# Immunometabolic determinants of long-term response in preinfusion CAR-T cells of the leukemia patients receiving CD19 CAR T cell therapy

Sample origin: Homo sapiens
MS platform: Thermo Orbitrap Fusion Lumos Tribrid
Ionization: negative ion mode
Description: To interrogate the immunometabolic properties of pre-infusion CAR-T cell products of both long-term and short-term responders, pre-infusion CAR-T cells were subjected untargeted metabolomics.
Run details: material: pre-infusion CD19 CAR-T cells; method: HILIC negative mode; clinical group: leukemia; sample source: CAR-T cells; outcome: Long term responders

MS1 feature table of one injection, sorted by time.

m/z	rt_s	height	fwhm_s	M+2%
257.939	51	2.9e4	29	-
105.955	51	2.6e4	9	-
146.908	52	1.9e5	20	-
265.075	52	1.0e5	46	-
148.907	52	8.8e4	19	-
112.990	52	8.7e4	17	-
228.981	52	7.4e4	54	-
149.010	52	7.4e4	4	-
225.007	52	7.1e4	5	-
311.975	52	6.8e4	3	-
655.422	52	5.9e4	3	-
199.135	52	4.9e4	53	-
447.064	52	3.8e4	3	-
222.077	52	3.8e4	4	-
241.144	52	3.7e4	9	-
405.265	52	3.6e4	2	-
72.000	52	3.1e4	53	-
162.983	52	3.1e4	12	-
356.171	52	2.7e4	19	-
403.066	52	2.6e4	3	-
341.966	52	1.5e5	8	-
583.187	52	4.4e4	2	-
166.041	52	3.9e4	3	-
112.992	52	3.2e4	9	-
397.226	52	3.0e4	5	-
91.022	53	2.1e5	3	-
373.045	53	7.9e4	3	-
169.834	53	2.5e4	5	-
194.906	53	2.4e5	2	-
297.047	53	2.0e5	3	-
369.051	53	1.4e5	2	-
187.007	53	1.2e5	9	-
215.015	53	1.1e5	63	-
287.003	53	8.8e4	74	-
116.010	53	8.2e4	5	-
267.090	53	8.1e4	51	-
93.001	53	6.4e4	4	-
329.046	53	6.3e4	2	-
154.099	53	4.7e4	6	-
254.961	53	4.5e4	5	-
235.121	53	4.3e4	9	-
203.973	53	4.2e4	53	-
352.213	53	3.7e4	7	-
229.144	53	3.4e4	32	-
289.992	54	2.8e5	82	-
224.028	54	1.9e5	3	-
201.686	54	1.7e5	2	-
371.066	54	7.8e4	2	-
173.958	54	7.7e4	6	-
211.134	54	5.7e4	5	-
395.244	54	5.2e4	3	-
136.999	54	4.4e4	2	-
211.098	54	3.0e4	2	-
240.059	55	2.0e5	3	-
154.947	55	1.9e5	8	-
241.056	55	1.8e5	3	-
225.025	55	1.3e5	3	-
91.030	55	1.3e5	31	-
445.353	55	1.0e5	5	-
183.004	55	7.3e4	11	-
261.126	55	2.0e5	6	-
526.260	55	1.2e5	5	-
400.306	56	2.0e5	5	-
147.946	56	1.7e5	5	-
149.945	56	7.0e4	7	-
103.957	56	5.5e4	16	-
385.311	56	2.8e5	3	-
391.358	56	2.4e5	4	-
403.194	56	1.9e5	3	-
372.275	56	1.9e5	4	-
353.216	56	1.7e5	6	-
387.327	56	1.4e5	4	-
386.049	56	1.4e5	3	-
213.015	56	1.2e5	5	-
319.265	56	1.2e5	2	-
81.972	56	1.2e5	5	-
431.226	56	9.0e4	2	-
242.103	56	8.3e4	20	-
403.306	56	7.1e4	5	-
180.034	56	5.1e4	6	-
71.999	56	3.8e4	65	-
498.229	57	2.8e5	4	-
367.358	57	2.3e5	4	-
428.338	57	2.2e5	4	-
246.113	57	1.8e5	5	-
295.264	57	1.7e5	2	-
205.207	57	1.5e5	4	-
77.792	57	1.2e5	4	-
77.793	57	9.6e4	4	-
103.004	57	8.1e4	12	-
74.288	57	6.5e4	4	-
79.957	57	5.8e4	6	-
337.184	58	2.6e5	3	-
178.294	58	2.2e5	3	-
89.814	58	2.1e5	4	-
165.019	58	1.9e5	12	-
199.008	58	1.1e5	8	-
133.002	58	5.6e4	4	-
273.127	58	2.0e5	2	-
277.217	58	1.4e5	2	-
239.129	58	1.2e5	7	-
135.971	58	1.0e5	6	-
184.938	58	9.9e4	5	-
199.024	58	9.8e4	8	-
173.045	58	7.4e4	11	-
173.082	58	6.9e4	5	-
257.947	58	6.7e4	7	-
253.217	59	2.8e5	3	-
129.056	59	2.5e5	4	-
305.215	59	1.7e5	3	-
178.290	59	1.4e5	6	-
413.197	59	1.2e5	5	-
289.074	59	1.2e5	2	-
361.260	59	9.3e4	5	-
403.270	59	5.7e4	3	-
161.046	59	5.3e4	18	-
388.020	59	4.9e4	2	-
299.201	59	1.3e5	3	-
653.303	59	1.2e5	4	-
225.062	59	1.0e5	3	-
162.903	59	5.7e4	4	-
139.999	59	4.0e4	35	-
429.195	60	2.2e5	5	-
126.020	60	1.2e5	10	-
152.035	60	9.9e4	5	-
449.174	60	7.7e4	2	-
166.014	60	7.6e4	2	-
158.947	60	6.2e4	2	-
433.317	60	2.4e5	4	-
295.228	60	1.9e5	2	-
239.094	60	1.7e5	3	-
319.228	60	1.3e5	2	-
151.040	60	1.1e5	4	-
196.025	60	1.1e5	9	-
311.223	60	1.1e5	3	-
106.041	60	9.0e4	3	-
255.197	60	7.4e4	4	-
195.139	60	6.5e4	2	-
215.959	60	5.4e4	5	-
123.020	60	5.0e4	18	-
143.108	60	3.1e4	15	-
220.147	61	2.8e5	2	-
243.160	61	2.6e5	3	-
309.171	61	2.5e5	3	-
144.045	61	2.4e5	2	-
98.025	61	1.9e5	138	-
313.238	61	1.7e5	2	-
213.149	61	1.6e5	3	-
185.118	61	1.6e5	5	-
241.108	61	1.5e5	3	-
224.028	61	1.4e5	4	-
285.207	61	1.4e5	3	-
257.139	61	1.4e5	3	-
355.168	61	1.3e5	2	-
199.135	61	1.3e5	3	-
229.144	61	1.3e5	3	-
99.045	61	1.3e5	4	-
235.121	61	1.2e5	3	-
113.061	61	1.2e5	6	-
211.134	61	1.2e5	4	-
241.039	61	1.1e5	2	-
241.144	61	1.1e5	3	-
227.129	61	1.1e5	3	-
211.098	61	1.0e5	3	-
257.176	61	9.9e4	3	-
283.191	61	9.5e4	2	-
256.191	61	9.2e4	3	-
183.103	61	9.2e4	3	-
253.144	61	9.1e4	2	-
227.165	61	8.9e4	3	-
187.134	61	8.8e4	3	-
352.213	61	8.3e4	2	-
215.165	61	7.9e4	2	-
225.025	61	7.8e4	4	-
169.087	61	7.4e4	21	-
201.077	61	7.1e4	4	-
241.181	61	7.1e4	2	-
341.270	61	6.5e4	4	-
97.066	61	6.4e4	4	-
197.119	61	6.2e4	2	-
215.129	61	6.0e4	3	-
149.061	61	6.0e4	5	-
97.041	61	5.9e4	18	-
213.113	61	5.8e4	5	-
83.050	61	5.6e4	4	-
285.171	61	5.5e4	2	-
225.149	61	5.4e4	3	-
195.103	61	5.4e4	3	-
127.076	61	4.9e4	14	-
213.077	61	4.8e4	4	-
111.045	61	4.6e4	15	-
223.134	61	4.3e4	4	-
125.024	61	4.1e4	15	-
141.092	61	3.5e4	8	-
163.040	61	2.9e4	17	-
183.041	61	2.7e4	3	-
143.071	62	2.4e5	18	-
157.087	62	2.0e5	15	-
201.959	62	1.9e5	6	-
234.976	62	1.5e5	2	-
233.155	62	1.5e5	16	-
185.082	62	1.4e5	7	-
267.090	62	1.4e5	4	-
291.989	62	1.3e5	3	-
199.098	62	1.3e5	6	-
269.131	62	1.2e5	2	-
273.134	62	1.2e5	3	-
773.535	62	1.2e5	3	-
215.092	62	1.2e5	14	-
405.286	62	1.1e5	2	-
173.118	62	1.1e5	6	-
155.071	62	1.1e5	5	-
491.359	62	1.0e5	3	-
171.066	62	9.3e4	22	-
214.144	62	9.1e4	9	-
243.124	62	8.3e4	3	-
259.119	62	7.5e4	4	-
187.098	62	7.4e4	6	-
155.874	62	7.4e4	10	-
186.113	62	6.2e4	4	-
201.114	62	6.1e4	6	-
143.035	62	6.1e4	7	-
87.045	62	6.1e4	9	-
317.160	62	6.0e4	3	-
772.530	62	6.0e4	2	-
141.056	62	5.9e4	16	-
433.333	62	5.8e4	2	-
257.103	62	5.8e4	4	-
171.078	62	5.6e4	12	-
199.021	62	5.5e4	4	-
159.103	62	5.4e4	14	-
112.040	62	5.3e4	16	-
447.134	62	5.1e4	3	-
140.035	62	5.0e4	20	-
301.166	62	5.0e4	3	-
97.029	62	4.9e4	17	-
315.254	62	4.8e4	2	-
115.076	62	3.9e4	4	-
153.056	62	3.8e4	14	-
199.171	62	3.7e4	7	-
279.376	62	3.6e4	11	-
162.042	62	3.4e4	19	-
273.098	62	3.1e4	11	-
177.056	62	2.9e4	6	-
766.541	62	2.3e5	3	-
746.515	62	1.9e5	2	-
265.075	62	1.5e5	4	-
738.510	62	1.0e5	3	-
131.035	62	8.8e4	49	-
131.071	62	6.6e4	16	-
157.872	62	4.2e4	4	-
116.043	62	3.9e4	14	-
142.020	62	3.8e4	13	-
132.923	63	2.9e5	5	-
341.966	63	2.2e5	11	-
708.446	63	4.3e4	3	-
169.051	63	3.3e4	14	-
312.823	63	7.9e4	20	-
348.974	63	7.1e4	10	-
432.954	63	6.2e4	13	-
242.960	63	3.9e4	5	-
127.051	63	3.1e4	13	-
271.962	63	2.7e4	4	-
126.031	63	2.5e4	13	-
474.964	64	8.0e4	16	-
687.545	64	6.8e4	4	-
759.567	64	5.3e4	3	-
123.009	64	5.0e4	16	-
127.004	64	3.2e4	17	-
123.056	64	2.7e4	8	-
100.004	64	2.9e5	32	-
228.980	64	8.0e4	14	-
149.024	64	6.5e4	17	-
733.552	64	6.4e4	4	-
156.030	64	4.0e4	20	-
199.036	64	3.8e4	16	-
268.963	65	9.6e4	11	-
265.947	65	8.2e4	11	-
145.087	65	5.2e4	19	-
243.006	65	3.3e4	35	-
88.015	65	2.7e4	2	-
153.869	66	7.9e4	5	-
120.057	66	7.0e4	15	-
155.866	66	5.1e4	5	-
74.025	66	3.1e4	15	-
167.036	66	2.5e4	13	-
154.099	66	1.4e5	12	-
200.860	66	6.1e4	8	-
155.046	66	5.2e4	19	-
475.965	66	3.2e4	9	-
116.934	67	1.5e5	3	-
105.038	67	2.8e4	13	-
230.870	67	2.7e4	5	-
110.036	67	2.7e4	12	-
95.025	67	1.9e5	22	-
135.895	67	5.6e4	12	-
113.036	67	4.9e4	18	-
156.991	67	3.3e4	13	-
155.035	67	3.2e4	12	-
197.808	67	2.8e4	6	-
136.892	68	1.4e5	44	-
135.051	68	6.0e4	13	-
98.939	68	1.8e5	12	-
142.944	68	1.5e5	12	-
102.932	68	1.0e5	11	-
460.764	68	6.0e4	8	-
461.762	68	3.8e4	8	-
80.974	68	3.7e4	17	-
137.028	68	3.0e4	14	-
71.014	68	2.5e4	5	-
111.020	69	2.9e5	29	-
263.950	69	2.2e5	12	-
116.934	69	2.0e5	2	-
116.921	69	1.9e5	10	-
289.087	69	1.3e5	3	-
202.474	69	9.4e4	5	-
88.015	69	5.7e4	7	-
143.046	69	4.5e4	22	-
404.016	69	4.3e4	6	-
154.015	69	4.2e4	19	-
121.014	69	3.5e4	11	-
268.130	69	3.2e4	14	-
97.931	69	2.8e4	10	-
128.950	69	1.2e5	11	-
239.032	69	9.7e4	13	-
117.919	69	4.6e4	10	-
509.289	69	3.0e4	6	-
215.103	69	2.9e4	10	-
152.986	69	2.9e4	12	-
249.032	69	2.8e4	5	-
253.145	69	2.5e4	8	-
131.944	70	2.7e5	8	-
213.964	70	1.0e5	7	-
113.926	70	7.5e4	12	-
100.937	70	3.8e4	9	-
130.051	70	2.8e4	14	-
295.085	70	2.7e4	14	-
202.047	70	1.2e5	6	-
143.036	70	5.8e4	16	-
109.041	70	5.3e4	17	-
156.998	70	5.3e4	10	-
144.067	70	4.6e4	18	-
125.036	70	4.1e4	18	-
94.030	70	3.7e4	16	-
259.999	70	3.6e4	11	-
204.972	70	3.5e4	10	-
180.030	70	3.1e4	8	-
165.056	70	3.0e4	9	-
212.911	71	5.7e4	9	-
210.999	71	5.0e4	168	-
202.024	71	4.0e4	5	-
136.040	71	3.5e4	18	-
144.030	71	3.5e4	12	-
89.021	71	3.5e4	12	-
168.067	71	3.0e4	14	-
150.042	71	2.5e4	12	-
131.944	71	2.6e5	4	-
244.976	71	9.2e4	12	-
120.017	71	7.2e4	12	-
297.134	71	6.7e4	7	-
197.061	71	5.5e4	2	-
224.093	71	4.9e4	12	-
82.041	71	4.3e4	13	-
78.959	71	3.7e4	14	-
202.112	71	3.5e4	5	-
310.141	71	2.9e4	10	-
102.938	71	2.8e4	7	-
447.134	71	2.8e4	6	-
147.012	71	2.7e4	11	-
255.088	72	1.2e5	5	-
136.991	72	8.5e4	18	-
197.093	72	7.9e4	12	-
131.035	72	7.1e4	4	-
133.924	72	6.8e4	11	-
582.378	72	6.6e4	5	-
118.030	72	6.2e4	18	-
464.315	72	4.5e4	4	-
172.062	72	4.5e4	11	-
100.926	72	4.3e4	7	-
173.004	72	3.6e4	10	-
163.025	72	3.4e4	12	-
275.036	72	3.2e4	9	-
197.049	72	3.1e4	8	-
130.929	72	3.1e4	11	-
138.988	72	2.8e4	3	-
169.017	72	1.6e5	11	-
199.008	72	1.5e5	19	-
127.040	72	1.1e5	28	-
76.970	72	9.8e4	10	-
174.934	72	9.0e4	132	-
108.996	72	6.4e4	11	-
156.001	72	6.2e4	151	-
323.961	72	5.0e4	8	-
241.072	72	4.7e4	7	-
187.061	72	3.6e4	12	-
130.059	72	3.2e4	13	-
262.096	72	2.9e4	3	-
198.991	72	2.7e4	11	-
99.020	73	1.2e5	21	-
432.259	73	4.5e4	10	-
